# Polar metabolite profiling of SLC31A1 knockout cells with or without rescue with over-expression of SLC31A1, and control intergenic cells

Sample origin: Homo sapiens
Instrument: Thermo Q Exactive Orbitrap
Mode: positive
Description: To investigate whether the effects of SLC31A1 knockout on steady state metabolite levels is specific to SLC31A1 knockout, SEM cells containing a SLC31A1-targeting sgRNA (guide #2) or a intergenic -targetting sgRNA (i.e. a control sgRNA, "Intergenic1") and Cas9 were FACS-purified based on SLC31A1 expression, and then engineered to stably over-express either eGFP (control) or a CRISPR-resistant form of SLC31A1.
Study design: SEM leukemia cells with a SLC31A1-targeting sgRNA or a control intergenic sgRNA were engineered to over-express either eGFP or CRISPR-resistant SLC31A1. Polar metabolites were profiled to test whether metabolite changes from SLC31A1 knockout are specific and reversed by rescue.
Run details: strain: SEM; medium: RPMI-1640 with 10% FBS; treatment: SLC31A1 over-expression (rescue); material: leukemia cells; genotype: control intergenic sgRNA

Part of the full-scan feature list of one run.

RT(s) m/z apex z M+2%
253 289.092 8.7e5 - -
253 209.103 8.5e5 - -
253 191.093 8.2e5 - -
253 232.119 8.0e5 - -
253 197.103 8.0e5 - -
253 188.093 7.7e5 - -
253 241.064 7.5e5 - -
253 218.103 7.3e5 - -
253 216.124 6.9e5 - -
253 161.082 6.9e5 - -
253 178.097 6.6e5 - -
253 195.124 6.6e5 - -
253 203.103 6.4e5 - -
253 187.098 6.3e5 - -
253 183.124 6.3e5 - -
253 128.082 6.2e5 - -
253 195.088 6.2e5 - -
253 137.071 6.0e5 - -
253 162.103 5.8e5 - -
253 173.082 5.8e5 - -
253 229.119 5.7e5 - -
253 244.119 5.6e5 - -
253 236.114 5.5e5 - -
253 144.113 5.5e5 - -
253 369.003 5.5e5 - -
253 211.119 5.5e5 - -
253 142.097 5.2e5 - -
253 223.119 5.1e5 - -
253 113.082 5.1e5 - -
253 241.119 5.0e5 - -
253 233.114 4.8e5 - -
253 145.097 4.6e5 - -
253 177.077 4.1e5 - -
253 158.092 3.9e5 - -
253 204.088 3.8e5 - -
253 257.113 3.8e5 - -
253 127.098 3.4e5 - -
253 123.092 3.3e5 - -
253 251.114 3.3e5 - -
253 248.114 3.2e5 - -
253 160.043 2.9e5 - -
253 134.117 2.8e5 - -
253 159.088 2.6e5 - -
253 166.109 2.3e5 - -
253 101.107 2.3e5 - -
253 817.932 2.3e5 - -
253 114.055 2.3e5 - -
253 222.122 1.8e5 - -
253 192.077 1.8e5 - -
253 258.109 1.7e5 - -
254 161.038 6.1e5 - -
254 147.087 5.3e5 - -
254 230.066 5.2e5 - -
254 138.055 3.8e5 - -
254 161.056 3.5e5 - -
254 188.078 2.9e5 - -
256 143.027 6.6e5 - -
258 74.060 8.3e5 - -
259 335.106 2.0e6 1 6
259 410.941 7.5e5 - -
259 338.342 5.0e5 1 -
259 445.946 3.7e5 - -
259 841.951 2.8e5 - -
259 143.075 2.2e5 - -
261 127.032 6.1e5 - -
261 158.038 5.8e5 - -
261 137.059 4.3e5 - -
261 222.079 3.6e5 - -
261 228.093 3.3e5 - -
261 449.969 3.0e5 - -
261 260.986 2.3e5 - -
261 141.012 2.3e5 - -
261 205.064 2.2e5 - -
261 184.097 2.0e5 - -
262 112.039 5.6e5 - -
262 146.117 3.6e5 - -
262 246.114 2.9e5 - -
262 124.063 2.3e5 - -
262 136.056 1.8e5 - -
264 175.098 2.4e6 - -
264 127.086 2.4e6 - -
264 150.102 2.4e6 - -
264 169.108 2.4e6 - -
264 181.108 2.4e6 - -
264 125.082 2.3e6 - -
264 165.113 2.3e6 - -
264 123.066 2.3e6 - -
264 232.154 2.3e6 - -
264 190.107 2.3e6 - -
264 194.104 2.3e6 - -
264 126.102 2.3e6 - -
264 166.097 2.2e6 - -
264 168.113 2.2e6 - -
264 167.093 2.1e6 - -
264 138.102 2.1e6 - -
264 202.108 2.1e6 - -
264 126.066 2.0e6 - -
264 208.119 2.0e6 - -
264 115.086 1.9e6 - -
264 152.082 1.9e6 - -
264 177.113 1.9e6 - -
264 102.066 1.9e6 - -
264 178.109 1.8e6 - -
264 168.011 1.8e6 - -
264 148.087 1.8e6 - -
264 164.092 1.8e6 - -
264 170.092 1.7e6 - -
264 85.076 1.7e6 - -
264 206.104 1.6e6 - -
264 217.119 1.6e6 - -
264 87.092 1.5e6 - -
264 188.093 1.5e6 - -
264 156.077 1.5e6 - -
264 309.065 1.5e6 - -
264 165.077 1.5e6 - -
264 241.064 1.5e6 - -
264 205.108 1.5e6 - -
264 207.124 1.5e6 - -
264 191.093 1.5e6 - -
264 393.286 1.4e6 - -
264 176.093 1.4e6 - -
264 232.119 1.4e6 - -
264 170.117 1.4e6 - -
264 218.103 1.3e6 - -
264 204.124 1.3e6 - -
264 197.103 1.3e6 - -
264 218.139 1.3e6 - -
264 131.081 1.3e6 - -
264 164.082 1.2e6 - -
264 130.097 1.2e6 - -
264 189.113 1.2e6 - -
264 225.069 1.2e6 - -
264 128.082 1.2e6 - -
264 195.124 1.2e6 - -
264 144.113 1.2e6 - -
264 319.020 1.1e6 - -
264 139.086 1.1e6 - -
264 216.124 1.1e6 - -
264 178.097 1.1e6 - -
264 141.077 1.1e6 - -
264 791.968 1.1e6 - -
264 161.082 1.1e6 - -
264 195.088 1.1e6 - -
264 209.103 1.0e6 - -
264 173.082 1.0e6 - -
264 259.130 1.0e6 - -
264 153.113 1.0e6 - -
264 142.097 1.0e6 - -
264 153.077 9.9e5 - -
264 113.082 9.6e5 - -
264 187.098 9.6e5 - -
264 117.066 9.4e5 - -
264 145.097 9.3e5 - -
264 289.092 9.3e5 - -
264 134.071 9.2e5 - -
264 158.117 9.2e5 - -
264 180.113 9.0e5 - -
264 192.124 8.9e5 - -
264 162.102 8.9e5 - -
264 184.108 8.9e5 - -
264 109.076 8.9e5 - -
264 127.039 8.8e5 - -
264 214.109 8.8e5 - -
264 168.077 8.7e5 - -
264 246.135 8.6e5 - -
264 245.114 8.6e5 - -
264 211.119 8.2e5 - -
264 129.102 8.1e5 - -
264 223.119 7.9e5 - -
264 103.087 7.6e5 - -
264 183.088 7.6e5 - -
264 243.135 7.4e5 - -
264 196.108 7.2e5 - -
264 227.103 6.9e5 - -
264 273.146 6.9e5 - -
264 221.103 6.8e5 - -
264 419.965 6.6e5 - -
264 141.102 6.4e5 - -
264 376.260 6.3e5 - -
264 196.120 6.2e5 - -
264 150.066 6.2e5 - -
264 177.077 5.8e5 - -
264 142.061 5.8e5 - -
264 256.130 5.8e5 - -
264 286.141 5.8e5 - -
264 135.066 5.6e5 - -
264 124.051 5.5e5 - -
264 153.102 5.5e5 - -
264 235.119 5.2e5 - -
264 257.114 5.2e5 - -
264 204.088 5.1e5 - -
264 398.977 5.1e5 - -
264 107.060 5.0e5 - -
264 207.088 5.0e5 - -
264 203.093 4.9e5 - -
264 228.124 4.8e5 - -
264 125.107 4.7e5 - -
264 364.990 4.6e5 - -
264 242.114 4.5e5 - -
264 219.135 4.5e5 - -
264 108.056 4.5e5 - -
264 234.098 4.4e5 - -
264 87.055 4.3e5 - -
264 351.010 4.3e5 - -
264 335.015 4.3e5 - -
264 479.033 4.3e5 - -
264 210.134 4.2e5 - -
264 230.140 4.0e5 - -
264 208.108 3.6e5 - -
264 216.087 3.5e5 - -
264 257.150 3.5e5 - -
264 86.096 3.5e5 - -
264 186.087 3.3e5 - -
264 176.082 3.0e5 - -
264 243.098 3.0e5 - -
264 187.071 2.9e5 - -
264 162.066 2.8e5 - -
264 141.113 2.6e5 - -
264 395.995 2.4e5 - -
266 241.028 3.6e5 - -
267 158.064 4.3e5 - -
267 247.115 3.5e5 - -
267 262.201 2.6e5 - -
272 457.201 6.4e5 - -
272 446.011 3.3e5 - -
272 114.070 2.7e5 - -
275 115.063 3.8e5 - -
277 173.092 1.2e6 1 -
277 115.086 5.8e5 - -
277 869.945 4.8e5 - -
277 393.286 4.3e5 - -
277 166.072 2.4e5 - -
277 129.071 1.8e5 - -
278 97.076 1.4e6 - -
278 520.509 3.7e5 1 -
278 118.082 3.0e5 - -
278 356.162 1.8e5 - -
280 85.076 1.2e6 - -
280 155.062 4.2e5 - -
280 114.069 2.3e5 - -
282 130.063 2.5e5 - -
282 242.158 2.0e5 - -
283 129.062 1.9e5 - -
283 169.078 1.8e5 - -
286 126.074 4.3e5 - -
286 258.170 2.0e5 - -
288 241.155 1.2e6 - -
288 124.076 2.3e5 - -
289 108.044 4.0e5 - -
289 352.018 2.0e5 - -
291 491.984 5.2e5 - -
294 870.947 2.0e5 - -
296 166.078 4.4e5 - -
296 176.105 4.2e5 - -
296 187.108 3.6e5 - -
296 120.076 2.7e5 - -
296 192.138 2.1e5 - -
296 129.099 1.9e5 - -
297 103.054 1.7e6 - -
297 200.176 1.9e5 - -
299 125.071 2.1e6 - -
299 162.076 1.3e6 - -
299 166.092 3.5e5 - -
299 120.087 2.0e5 - -
301 118.065 1.6e6 - -
301 144.081 5.6e5 - -
301 114.073 4.4e5 - -
301 176.120 3.4e5 - -
301 107.049 3.2e5 - -
301 178.118 3.1e5 - -
301 120.084 2.8e5 - -
301 176.124 2.8e5 - -
301 128.107 2.3e5 - -
302 103.054 1.8e6 1 -
302 154.097 1.1e6 - -
302 166.079 5.6e5 - -
302 166.080 4.4e5 - -
302 139.098 3.0e5 - -
302 127.098 2.0e5 - -
304 88.076 9.4e5 - -
304 217.140 6.3e5 - -
304 190.086 5.9e5 - -
304 158.090 5.7e5 - -
304 131.049 5.5e5 - -
304 167.083 3.2e5 - -
304 129.110 3.1e5 - -
304 174.107 2.9e5 - -
305 149.060 8.3e5 - -
305 152.107 6.1e5 1 -
305 207.113 4.8e5 - -
305 85.076 4.7e5 - -
305 120.077 2.6e5 - -
305 158.110 1.7e5 - -
307 199.116 5.6e5 - -
307 140.079 5.5e5 - -
307 534.953 5.0e5 - -
307 169.084 3.2e5 - -
307 493.926 2.4e5 - -
307 536.948 1.9e5 - -
308 120.102 3.7e5 - -
308 195.076 2.8e5 - -
308 143.045 2.0e5 - -
308 121.078 2.0e5 - -
308 98.096 1.8e5 - -
310 123.080 8.3e5 - -
310 142.061 5.6e5 - -
310 82.053 2.9e5 - -
310 158.111 1.9e5 - -
312 152.082 1.2e6 1 -
312 120.066 8.0e5 - -
312 137.082 6.5e5 - -
312 413.984 3.4e5 - -
312 134.071 3.4e5 - -
312 149.082 2.9e5 - -
312 175.098 2.8e5 - -
312 165.113 2.5e5 - -
312 191.093 2.0e5 - -
313 138.066 3.0e5 - -
313 168.113 2.5e5 - -
315 112.050 2.2e5 - -
316 182.190 3.8e5 - -
318 112.087 2.2e6 - -
318 140.082 1.1e6 - -
318 151.098 6.7e5 - -
318 179.093 4.3e5 - -
318 193.108 4.0e5 - -
318 217.119 3.6e5 - -
318 123.066 3.4e5 - -
318 139.098 3.3e5 - -
318 181.108 3.1e5 - -
318 126.103 3.1e5 - -
318 177.113 2.2e5 - -
318 218.103 2.1e5 - -
321 202.071 3.4e5 - -
323 378.969 8.0e5 - -
323 89.071 3.4e5 - -
323 188.049 2.5e5 - -
323 89.997 2.4e5 - -
323 89.995 1.8e5 - -
324 174.095 6.2e5 - -
326 138.116 5.5e5 - -
328 155.062 5.2e5 - -
329 245.095 4.3e5 - -
331 118.086 1.7e6 - -
331 243.061 1.1e6 - -
331 199.983 6.0e5 - -
331 304.051 4.5e5 - -
331 611.002 3.6e5 - -
332 198.087 1.6e6 1 -
332 398.977 9.9e5 1 -
332 403.006 5.1e5 1 -
332 160.043 4.4e5 - -
334 345.087 1.7e6 1 -
334 215.066 1.5e6 1 -
334 132.096 5.4e5 - -
334 111.059 3.6e5 - -
334 226.132 3.6e5 - -
334 206.066 3.5e5 - -
334 335.006 3.2e5 - -
334 287.087 3.1e5 - -
334 155.045 2.7e5 - -
334 146.081 2.7e5 - -
334 233.040 2.5e5 - -
334 109.040 2.5e5 - -
334 294.155 2.3e5 - -
334 528.075 2.3e5 - -
334 197.092 2.1e5 - -
334 154.050 1.8e5 - -
336 124.087 1.5e6 - -
336 132.107 1.2e6 - -
336 123.055 9.6e5 - -
336 179.056 9.4e5 - -
336 86.060 7.0e5 - -
336 133.099 6.8e5 - -
336 91.107 5.4e5 - -
336 192.065 5.1e5 - -
336 185.056 4.1e5 - -
336 132.061 3.9e5 - -
336 144.102 3.4e5 - -
336 245.077 3.3e5 - -
336 420.956 3.2e5 - -
336 112.052 3.0e5 - -
336 174.112 2.7e5 - -
336 144.022 2.5e5 - -
336 103.039 2.5e5 - -
336 124.039 2.4e5 - -
336 181.061 2.2e5 - -
336 136.076 2.1e5 - -
336 168.065 2.0e5 - -
336 363.027 1.9e5 - -
336 128.071 1.9e5 - -
336 160.060 1.9e5 - -
336 346.161 1.8e5 - -
337 131.082 2.3e6 - -
337 209.092 1.6e6 1 -
337 173.128 1.3e6 1 -
337 289.137 1.3e6 - -
337 434.935 1.1e6 1 13
337 213.087 6.0e5 - -
337 148.060 6.0e5 - -
